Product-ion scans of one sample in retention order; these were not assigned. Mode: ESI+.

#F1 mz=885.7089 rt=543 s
184.0737;13  185.0771;2  320.3319;2  321.3358;1  675.6827;1  686.6813;1  687.6806;7  689.7003;1
704.6901;1  705.6926;9  723.7087;1  837.6221;1  867.7438;26  872.7030;2  873.7093;3  874.7177;4
875.7162;3  876.7260;1  885.7114;100

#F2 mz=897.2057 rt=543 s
146.9820;6  184.0738;100  185.0766;6  689.6399;4  690.6337;8  691.6390;10  711.6038;5  711.6302;4
712.6317;14  713.6303;39  714.6216;5  737.6406;6  738.6402;6  835.6154;9  836.6240;9  837.6223;45
838.6258;6  861.6271;10  862.6370;7  872.7009;52  873.7133;48  893.8212;4  894.6907;70  895.6943;65
897.2031;23

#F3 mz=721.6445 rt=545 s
184.0752;3  337.2787;9  338.2814;5  339.2884;14  340.2934;16  342.3145;2  419.3520;3  420.3538;5
421.3652;11  422.3692;17  423.3887;6  424.3869;11  606.5530;34  686.6116;100  704.6292;21  721.6522;63

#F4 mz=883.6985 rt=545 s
184.0742;13  689.6426;2  711.6262;7  835.6188;14  872.7084;100  873.7079;7  874.7126;3  875.7169;2
883.6990;15

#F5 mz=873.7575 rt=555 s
86.0984;4  125.0008;9  184.0737;100  184.8520;4  184.9637;6  185.0762;36  608.4630;4  609.4669;7
688.6278;3  690.6454;3  870.9103;34

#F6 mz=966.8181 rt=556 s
264.2692;9  530.5281;7  548.5384;13  948.8189;100  966.8287;33

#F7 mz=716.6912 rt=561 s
59.0627;28  121.1038;1  265.2491;1  339.2896;12  369.3552;1  378.2764;5  378.2983;1  409.3290;2
575.4832;2  575.5052;5  575.5252;3  575.5374;2  601.5222;3  601.5395;2  606.5401;1  634.5712;1
681.6088;1  698.5424;2  698.5871;3  699.4976;3  716.6876;100

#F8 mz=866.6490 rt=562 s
146.9834;1  184.0738;2  521.4605;2  549.4864;26  551.5027;9  567.5017;1  575.5027;32  576.5127;1
577.5178;29  578.5163;1  579.5313;1  592.4965;2  593.5105;2  603.5389;2  604.5392;1  661.6121;1
681.5667;1  683.5923;5  721.6300;1  807.5851;9  808.5725;1  831.7418;12  849.7480;10  866.6616;100

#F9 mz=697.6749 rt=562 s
311.2594;3  312.2630;3  339.2903;21  340.2933;21  397.3683;22  398.3722;28  425.3998;3  426.4025;5
661.6088;3  662.6151;100  680.6265;7

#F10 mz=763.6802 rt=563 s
184.0730;20  185.0777;5  263.2340;5  264.2413;5  463.3788;30  464.3829;48  465.3911;56  466.3974;100
468.4139;10  489.3965;19  490.3974;37  491.4094;36  492.4122;72  493.4241;5  494.4303;5  517.4310;8
518.4266;17  519.4448;6  520.4470;13  522.4575;4  545.4650;5  546.4604;10  547.4673;16  548.4742;35
550.4917;5  573.4849;24  574.4902;72  575.4998;21  576.5035;70  601.5167;14  602.5198;69  630.5558;7
728.6232;7  746.6358;21  746.6674;4  761.2490;4

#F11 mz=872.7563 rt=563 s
86.0979;4  125.0003;9  184.0730;100  184.8512;4  184.8651;3  184.9629;6  185.0692;6  185.1686;5
504.3437;3  590.4491;3  608.4600;11  687.6242;7  689.6392;3  869.9075;36

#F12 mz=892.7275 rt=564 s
184.0726;3  313.2762;4  339.2893;4  465.3567;4  475.3799;2  504.3439;4  505.3482;2  547.4708;6
573.4906;4  574.4913;2  575.5020;99  577.5168;62  578.5192;4  579.5214;5  590.4608;3  591.4966;2
592.5024;3  593.5135;10  601.5159;66  603.5332;51  605.5383;3  618.5150;4  619.5253;16  689.6448;3
690.6505;3  709.6038;4  747.6340;3  833.6014;7  839.7469;5  857.7564;100  875.7671;34  887.7186;3

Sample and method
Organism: Mus musculus
Sample: strain: BKS (C57BLKS/J); material: sciatic nerve; method: QTOF positive mode; time: 36 weeks of age; treatment: high-fat diet (54% kcal lard); genotype: db/+ heterozygote
Data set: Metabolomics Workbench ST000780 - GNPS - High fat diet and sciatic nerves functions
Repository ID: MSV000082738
